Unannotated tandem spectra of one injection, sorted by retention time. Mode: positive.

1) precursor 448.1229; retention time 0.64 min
W, up to 15%: 81.0343 / 82.0371 / 110.0706 / 114.0543 / 122.0723 / 127.0873 / 129.1069 / 130.0516 / 133.0619 / 137.0441 / 137.0649 / 153.0486 / 156.0761 / 159.0755 / 167.0925 / 185.0562 / 187.1067 / 195.0909 / 201.1217 / 215.1415 / 216.0846 / 229.1162 / 238.0939 / 244.1358 / 262.1550 / 446.2678
M, 15 to 50%: 152.0573
S, over 50%: 136.0618

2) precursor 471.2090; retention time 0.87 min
W, up to 15%: 72.0824 / 110.0718 / 121.0789 / 132.0649 / 133.0678 / 136.0750 / 153.1027 / 155.0871 / 161.0710 / 166.0562 / 179.0823 / 196.0783 / 224.0722 / 231.1330 / 232.1450 / 294.1452 / 295.1467 / 322.1407 / 453.2002
S, over 50%: 195.0773 / 223.0721

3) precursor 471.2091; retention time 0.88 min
W, up to 15%: 86.0599 / 120.0468 / 133.0745 / 136.0746 / 161.0760 / 196.0767 / 207.1186 / 213.0873 / 224.0738 / 225.0782 / 232.1444 / 260.1382 / 294.1474 / 295.1472 / 322.1397 / 453.1915
M, 15 to 50%: 132.0661
S, over 50%: 195.0764 / 223.0712

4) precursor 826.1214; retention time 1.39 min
W, up to 15%: 146.0615 / 170.0591 / 189.0740 / 205.0982 / 227.0756 / 624.0344
M, 15 to 50%: 188.0704 / 623.0317
S, over 50%: 622.0289

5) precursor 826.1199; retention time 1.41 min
W, up to 15%: 146.0606 / 159.0919 / 189.0725 / 205.0972 / 206.1032 / 249.0579 / 415.9715 / 540.0089 / 621.8804 / 623.0319 / 624.0430
M, 15 to 50%: 188.0703
S, over 50%: 622.0302

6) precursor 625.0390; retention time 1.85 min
W, up to 15%: 331.9545 / 351.9611 / 393.9709 / 413.9786 / 415.9754 / 455.9886 / 475.9945 / 477.9903 / 540.0065 / 541.0097 / 558.0178
M, 15 to 50%: 623.0325
S, over 50%: 622.0287

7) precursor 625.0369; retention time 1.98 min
W, up to 15%: 331.9539 / 351.9594 / 393.9716 / 413.9777 / 415.9740 / 455.9879 / 475.9955 / 477.9891 / 540.0062 / 541.0093 / 558.0174
M, 15 to 50%: 623.0322
S, over 50%: 622.0290

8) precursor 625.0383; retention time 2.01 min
W, up to 15%: 331.9538 / 351.9608 / 393.9709 / 413.9785 / 415.9719 / 455.9883 / 475.9934 / 477.9901 / 540.0067 / 541.0095 / 558.0157
M, 15 to 50%: 623.0322
S, over 50%: 622.0289

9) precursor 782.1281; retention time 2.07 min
W, up to 15%: 145.0845
M, 15 to 50%: 161.1078 / 622.0235
S, over 50%: 144.0805

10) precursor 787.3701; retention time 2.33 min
W, up to 15%: 328.1532 / 425.2028 / 557.2408 / 558.2766 / 559.2745 / 644.0129 / 656.3328 / 691.3168
M, 15 to 50%: 231.1340 / 655.3371 / 690.3232
S, over 50%: 787.3725

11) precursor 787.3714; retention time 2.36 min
W, up to 15%: 112.0725 / 142.0488 / 204.0875 / 211.1093 / 328.1514 / 363.1780 / 425.2081 / 577.2760 / 656.3283
M, 15 to 50%: 231.1377 / 558.2856 / 655.3285 / 690.3254 / 691.3235
S, over 50%: 787.3672

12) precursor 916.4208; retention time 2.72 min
W, up to 15%: 86.0616 / 129.1041 / 133.0517 / 136.0745 / 138.0552 / 168.0677 / 201.0871 / 204.0851 / 295.1621 / 296.1324 / 296.1653 / 409.2506 / 410.1826 / 495.2107 / 496.2841 / 537.3370 / 624.3653 / 669.2622 / 677.3207 / 755.3707 / 835.3776 / 835.8867 / 836.3943
M, 15 to 50%: 295.1305 / 409.1802 / 754.3774 / 754.8689
S, over 50%: 408.1751

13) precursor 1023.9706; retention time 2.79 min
W, up to 15%: 201.0877 / 204.0871 / 227.1003 / 242.1496 / 296.1335 / 343.1991 / 410.1843 / 495.2131 / 652.3773 / 714.3491 / 714.8624 / 751.4305 / 838.4700 / 839.4642 / 862.4190 / 862.9203 / 884.3635 / 885.3738 / 942.4404 / 942.9421 / 943.4438 / 943.9435 / 1023.9696
M, 15 to 50%: 295.1285 / 409.1792 / 861.4156 / 861.9175
S, over 50%: 408.1772

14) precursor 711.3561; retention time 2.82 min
W, up to 15%: 86.0605 / 129.1011 / 173.0916 / 187.1094 / 199.1053 / 201.0877 / 215.1032 / 227.1077 / 227.1372 / 242.1500 / 296.1317 / 324.1965 / 343.1982 / 410.1808 / 417.7376 / 423.2627 / 483.2686 / 492.2830 / 495.2074 / 496.2100 / 510.2914 / 630.8306 / 638.3879 / 666.3870
M, 15 to 50%: 295.1290 / 409.1797 / 630.3279
S, over 50%: 408.1764

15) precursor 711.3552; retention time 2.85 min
W, up to 15%: 86.0608 / 129.1029 / 173.0904 / 182.0837 / 187.1069 / 201.0883 / 227.1053 / 242.1499 / 296.1315 / 319.6968 / 324.1920 / 343.1997 / 410.1855 / 423.2619 / 440.2543 / 483.2711 / 492.2794 / 495.2116 / 496.2113 / 510.2922 / 511.2872 / 630.3299 / 630.8347 / 638.3920 / 666.3788
M, 15 to 50%: 409.1797
S, over 50%: 295.1292 / 408.1775

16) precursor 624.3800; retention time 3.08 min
W, up to 15%: 126.0554 / 195.1129 / 203.1027 / 300.1559 / 331.9529 / 393.9700 / 397.2081 / 398.2115 / 413.9789 / 415.9725 / 455.9886 / 475.9937 / 477.9895 / 540.0058 / 541.0086 / 558.0185
S, over 50%: 622.0287

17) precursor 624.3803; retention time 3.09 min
W, up to 15%: 126.0551 / 195.1125 / 203.1030 / 300.1562 / 301.1590 / 331.9553 / 351.9618 / 393.9705 / 397.2087 / 398.2126 / 413.9770 / 415.9716 / 455.9881 / 475.9937 / 477.9899 / 540.0066 / 541.0081 / 558.0170
S, over 50%: 622.0291

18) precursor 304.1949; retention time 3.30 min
W, up to 15%: 110.0720 / 120.0803 / 130.0864 / 143.0789 / 146.0588 / 147.1162 / 161.0691 / 180.0792 / 184.1110 / 187.1259 / 190.0648 / 200.0942 / 212.1050 / 215.1192 / 225.0804 / 225.1013 / 227.0861 / 242.1060 / 244.1194 / 253.0964 / 257.1371 / 285.1221
M, 15 to 50%: 198.0936 / 199.0889 / 226.0884 / 229.0921
S, over 50%: 228.0898 / 243.1127

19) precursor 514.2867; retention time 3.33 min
W, up to 15%: 70.0657 / 86.0973 / 102.0540 / 110.0722 / 113.0710 / 116.0715 / 120.0802 / 129.1034 / 133.0575 / 136.0745 / 143.1202 / 147.0807 / 155.0837 / 173.0907 / 183.1503 / 189.0895 / 200.1394 / 201.1270 / 211.1415 / 215.1413 / 228.1357 / 235.1423 / 271.1011 / 272.0630 / 352.0177 / 352.1494
M, 15 to 50%: 351.0156
S, over 50%: 271.0612

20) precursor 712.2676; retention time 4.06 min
W, up to 15%: 148.0047 / 409.2378 / 410.2374 / 411.2431 / 477.2568 / 498.2271 / 514.1969 / 516.2399 / 520.2141 / 532.2061 / 534.2502 / 535.2523 / 536.2503 / 551.2184 / 552.2172 / 553.2192 / 554.2172 / 568.2277 / 569.2277 / 570.2253 / 696.2988 / 697.3090
S, over 50%: 550.2157 / 712.2674

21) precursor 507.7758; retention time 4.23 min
W, up to 15%: 85.0325 / 109.1036 / 125.0733 / 144.1024 / 170.0931 / 208.0627 / 241.1324 / 256.1410 / 259.1888 / 275.1832 / 297.2069 / 315.2090 / 383.2947 / 458.2292 / 472.2804
M, 15 to 50%: 169.1346 / 177.1665 / 217.1371 / 227.1449 / 284.1415 / 330.1750 / 333.2206 / 351.2299 / 385.2807 / 476.2502
S, over 50%: 126.0214 / 209.1329 / 384.2755

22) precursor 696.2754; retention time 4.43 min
W, up to 15%: 127.0403 / 148.0035 / 187.0587 / 247.0857 / 381.0684 / 411.2483 / 423.0806 / 437.2171 / 441.0939 / 446.7246 / 497.0851 / 498.0840 / 500.2433 / 516.2120 / 518.2556 / 519.2622 / 523.1202 / 535.2264 / 536.2255 / 537.2210 / 555.2925 / 557.1224 / 576.2342 / 652.1944 / 653.1959 / 680.3060
M, 15 to 50%: 534.2196
S, over 50%: 696.2739

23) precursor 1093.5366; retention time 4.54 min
W, up to 15%: 335.2400 / 339.2723 / 423.3623 / 461.2549 / 462.2556 / 466.2845 / 480.2619 / 483.2958 / 484.2942 / 497.2741 / 501.3055 / 502.3051 / 515.2870 / 516.2830 / 536.2706 / 558.2502 / 1014.5833 / 1015.5876
M, 15 to 50%: 460.2522 / 465.2872 / 479.2645 / 482.2929 / 496.2729 / 500.3036 / 514.2836 / 1013.5799
S, over 50%: 464.2833 / 478.2626

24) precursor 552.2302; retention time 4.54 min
W, up to 15%: 177.0574 / 534.2177 / 536.2641
S, over 50%: 552.2307

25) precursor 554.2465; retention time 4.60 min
W, up to 15%: 500.2184 / 501.2194 / 518.2285 / 519.2317 / 536.2354 / 537.2405 / 538.2388
S, over 50%: 554.2462

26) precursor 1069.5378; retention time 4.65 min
W, up to 15%: 463.2697 / 498.2927 / 561.2661 / 963.4772 / 979.4792 / 1035.5077 / 1054.5703
M, 15 to 50%: 337.2506 / 480.2803 / 500.2158 / 501.2159 / 518.2252 / 520.2697 / 539.2863 / 555.2518 / 560.2631 / 961.4769 / 962.4846 / 997.4952 / 1015.5023 / 1033.5205 / 1034.5179 / 1051.5278 / 1052.5282 / 1053.5590
S, over 50%: 462.2676 / 538.2819 / 554.2468

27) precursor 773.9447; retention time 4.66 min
W, up to 15%: 126.0245 / 199.1457 / 255.0679 / 255.1800 / 319.2444 / 338.2540 / 339.2656 / 352.1468 / 373.2753 / 427.2699 / 428.2779 / 464.2757 / 481.2775 / 498.2911 / 555.2670
M, 15 to 50%: 337.2551 / 463.2720 / 480.2721 / 554.2448
S, over 50%: 462.2667

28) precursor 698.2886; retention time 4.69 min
W, up to 15%: 115.0415 / 214.1405 / 350.0681 / 462.1137 / 490.1070 / 491.1068 / 492.1078 / 507.1103 / 518.2244 / 519.2267 / 524.2485 / 536.2378 / 537.2385 / 538.2417 / 542.2505 / 545.1208 / 554.2559 / 560.2675 / 561.1154 / 563.0883 / 563.1384 / 578.2360 / 579.1373 / 579.2509 / 580.1249 / 679.1712 / 696.1885
S, over 50%: 698.2893

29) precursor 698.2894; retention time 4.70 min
W, up to 15%: 127.0402 / 163.0601 / 181.1038 / 339.2668 / 357.2784 / 358.2846 / 390.0862 / 455.0995 / 462.1067 / 489.0945 / 490.1053 / 491.0966 / 492.1014 / 507.1081 / 518.2324 / 536.2330 / 538.2189 / 538.2566 / 543.1027 / 545.1195 / 546.1271 / 554.2583 / 561.1258 / 563.1294 / 564.1280 / 579.1303 / 682.2429
S, over 50%: 698.2887

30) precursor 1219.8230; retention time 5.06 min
W, up to 15%: 245.1539 / 271.1698 / 272.1729 / 317.2269 / 336.2415 / 355.2550 / 372.2620 / 373.2652 / 391.2756 / 405.2643 / 408.2832 / 409.2871 / 795.5404 / 796.5446 / 814.5536 / 815.5579
M, 15 to 50%: 335.2377 / 354.2519 / 371.2592 / 390.2724 / 407.2799 / 813.5512
S, over 50%: 353.2483 / 389.2693

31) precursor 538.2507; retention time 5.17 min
W, up to 15%: 149.0940 / 159.1164 / 223.1379 / 258.1111 / 357.2831 / 377.2818 / 456.3409 / 502.2357 / 503.2338 / 504.2407 / 521.2449 / 522.2546 / 536.2323
M, 15 to 50%: 520.2409
S, over 50%: 538.2518

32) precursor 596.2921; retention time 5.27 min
W, up to 15%: 188.0725 / 299.1408 / 477.2378 / 542.2609 / 552.2301 / 560.2731 / 561.2733 / 578.2826 / 579.2863 / 593.2479 / 594.2765
S, over 50%: 596.2929

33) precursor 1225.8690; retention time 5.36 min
W, up to 15%: 337.2536 / 356.2673 / 357.2708 / 375.2805 / 391.2849 / 392.2883 / 781.5621 / 782.5649 / 799.5718 / 800.5751 / 801.5792 / 818.5858 / 819.5891
M, 15 to 50%: 374.2780 / 817.5820
S, over 50%: 355.2640 / 373.2746

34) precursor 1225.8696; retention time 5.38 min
W, up to 15%: 337.2535 / 357.2708 / 375.2807 / 391.2846 / 392.2885 / 781.5622 / 782.5628 / 799.5720 / 800.5746 / 801.5804 / 818.5849 / 819.5888
M, 15 to 50%: 356.2674 / 374.2778 / 817.5822
S, over 50%: 355.2638 / 373.2744

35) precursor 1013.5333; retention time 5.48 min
W, up to 15%: 85.0301 / 129.0531 / 141.0172 / 147.0632 / 159.0321 / 189.1605 / 191.1782 / 203.1792 / 207.1775 / 217.1948 / 305.0883 / 317.2119 / 366.3235 / 387.2490 / 405.3538 / 406.3523 / 425.3693 / 481.3700 / 493.3676 / 511.3755 / 512.3866 / 581.3813 / 582.3855 / 599.3986 / 629.2612 / 631.2778
M, 15 to 50%: 424.3643
S, over 50%: 423.3624

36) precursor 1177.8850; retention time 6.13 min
W, up to 15%: 339.2690 / 340.2724 / 359.2861 / 376.2934 / 393.3007 / 767.5818 / 768.5863 / 785.5927 / 786.5957 / 787.6002
M, 15 to 50%: 358.2830 / 375.2900
S, over 50%: 357.2797

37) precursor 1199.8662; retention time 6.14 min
W, up to 15%: 357.2802 / 414.2705 / 417.2896 / 433.2933 / 434.2974 / 608.4199 / 808.5775 / 809.5816
M, 15 to 50%: 413.2668 / 416.2861 / 807.5743
S, over 50%: 415.2826

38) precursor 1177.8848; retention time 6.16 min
W, up to 15%: 339.2690 / 340.2725 / 355.2642 / 359.2864 / 373.2738 / 374.2781 / 376.2931 / 393.2996 / 767.5809 / 768.5866 / 783.5767 / 785.5916 / 786.5957 / 787.6024
M, 15 to 50%: 358.2828 / 375.2898
S, over 50%: 357.2795

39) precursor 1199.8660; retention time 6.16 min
W, up to 15%: 357.2793 / 417.2909 / 433.2932 / 434.2968 / 439.3597 / 805.5589 / 806.5565 / 807.5736 / 808.5776 / 809.5785 / 815.3839
M, 15 to 50%: 414.2703 / 416.2863
S, over 50%: 413.2669 / 415.2824

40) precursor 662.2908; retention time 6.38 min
W, up to 15%: 190.0856 / 205.0970 / 207.1108 / 225.1050 / 271.1099 / 281.1273 / 283.1106 / 285.1580 / 299.1025 / 299.1379 / 300.1456 / 315.1335 / 329.1521 / 331.1308 / 340.1428 / 341.1522 / 383.1583 / 423.1563 / 425.1697 / 427.1833 / 455.1795 / 456.1866 / 457.1989 / 529.2380
M, 15 to 50%: 255.1136 / 314.1589 / 662.2917
S, over 50%: 313.1558

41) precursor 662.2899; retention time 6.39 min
W, up to 15%: 115.0379 / 190.0883 / 255.1129 / 281.1304 / 283.1053 / 299.1038 / 299.1370 / 300.1486 / 301.1544 / 311.1358 / 315.1368 / 315.1678 / 329.1517 / 331.1307 / 340.1360 / 341.1492 / 342.1568 / 383.1538 / 423.1541 / 427.1912 / 456.1862 / 458.2026 / 529.2418
M, 15 to 50%: 314.1588 / 455.1831 / 457.1948 / 662.2913
S, over 50%: 313.1559

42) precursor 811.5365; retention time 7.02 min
W, up to 15%: 133.0853 / 343.2225 / 399.3271 / 809.4457
S, over 50%: 811.5394

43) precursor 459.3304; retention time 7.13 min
W, up to 15%: 91.0545 / 201.1297 / 341.2051 / 457.2718 / 457.3290
S, over 50%: 459.3292

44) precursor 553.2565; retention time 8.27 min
W, up to 15%: 158.9654 / 184.8918 / 242.8475 / 298.3486 / 315.1870 / 419.1770
S, over 50%: 550.6306 / 551.6340 / 553.2601

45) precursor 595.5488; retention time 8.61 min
W, up to 15%: 113.0793 / 117.0746 / 184.8889 / 193.0807 / 237.1079 / 313.2888 / 439.3699 / 579.5494
M, 15 to 50%: 577.5439 / 578.5460
S, over 50%: 595.5504

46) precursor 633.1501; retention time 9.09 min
W, up to 15%: 140.0698 / 151.0505 / 223.0642 / 225.0418 / 285.0106 / 299.0578 / 300.0604 / 302.0616 / 343.0275 / 355.0691 / 356.0714 / 357.0679 / 631.4413
S, over 50%: 633.1511

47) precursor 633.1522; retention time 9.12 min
W, up to 15%: 123.0429 / 167.0596 / 184.8888 / 195.1021 / 197.0739 / 227.0447 / 285.0148 / 356.0719 / 357.0647 / 631.4314
S, over 50%: 633.1495

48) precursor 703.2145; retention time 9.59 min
W, up to 15%: 137.0594 / 184.8904 / 267.1168 / 371.1057 / 381.1393 / 701.3891
M, 15 to 50%: 73.0470 / 123.0413 / 223.0659 / 281.0522 / 285.0100 / 299.0660 / 300.0646 / 357.0671 / 359.0333 / 360.0306 / 361.0213 / 429.0938
S, over 50%: 355.0711 / 356.0722

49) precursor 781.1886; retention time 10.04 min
W, up to 15%: 82.9440 / 104.9935 / 137.0586 / 147.0131 / 147.0621 / 177.0897 / 184.8869 / 205.0508 / 216.9250 / 221.0817 / 226.0513 / 281.0488 / 283.0481 / 285.0149 / 299.0687 / 300.0676 / 301.0610 / 341.0209 / 343.0277 / 355.0675 / 356.0732 / 357.0704 / 359.0291 / 360.0352 / 423.2034
S, over 50%: 781.1876

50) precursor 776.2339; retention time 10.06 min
W, up to 15%: 147.0648 / 149.0458 / 224.0638 / 225.0422 / 266.9995 / 282.0522 / 286.0063 / 297.0849 / 300.0630 / 301.0609 / 341.0202 / 342.0186 / 343.0155 / 357.0665 / 360.0340 / 372.0992 / 415.0455 / 430.0872 / 432.0851
M, 15 to 50%: 223.0635 / 281.0502 / 285.0087 / 299.0617 / 356.0686 / 359.0273 / 371.1058 / 429.0899
S, over 50%: 355.0697

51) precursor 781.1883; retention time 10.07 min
W, up to 15%: 123.0388 / 162.9045 / 175.0332 / 181.0806 / 207.0356 / 223.0622 / 224.0643 / 225.0472 / 267.0008 / 282.0557 / 284.8110 / 285.0068 / 295.1410 / 299.0620 / 301.0625 / 302.0644 / 341.0186 / 355.0689 / 356.0686 / 357.0653 / 359.0585 / 361.0294 / 371.1035 / 373.1005 / 430.0851 / 432.0958 / 779.5052
S, over 50%: 781.1871

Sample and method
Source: Acinonyx jubatus
Instrument: maXis
Study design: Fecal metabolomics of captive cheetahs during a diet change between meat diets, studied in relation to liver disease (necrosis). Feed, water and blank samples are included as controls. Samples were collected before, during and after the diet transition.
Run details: treatment: original diet (Special Beef); material: feces; method: C18 positive ESI maXis; health: healthy
Project: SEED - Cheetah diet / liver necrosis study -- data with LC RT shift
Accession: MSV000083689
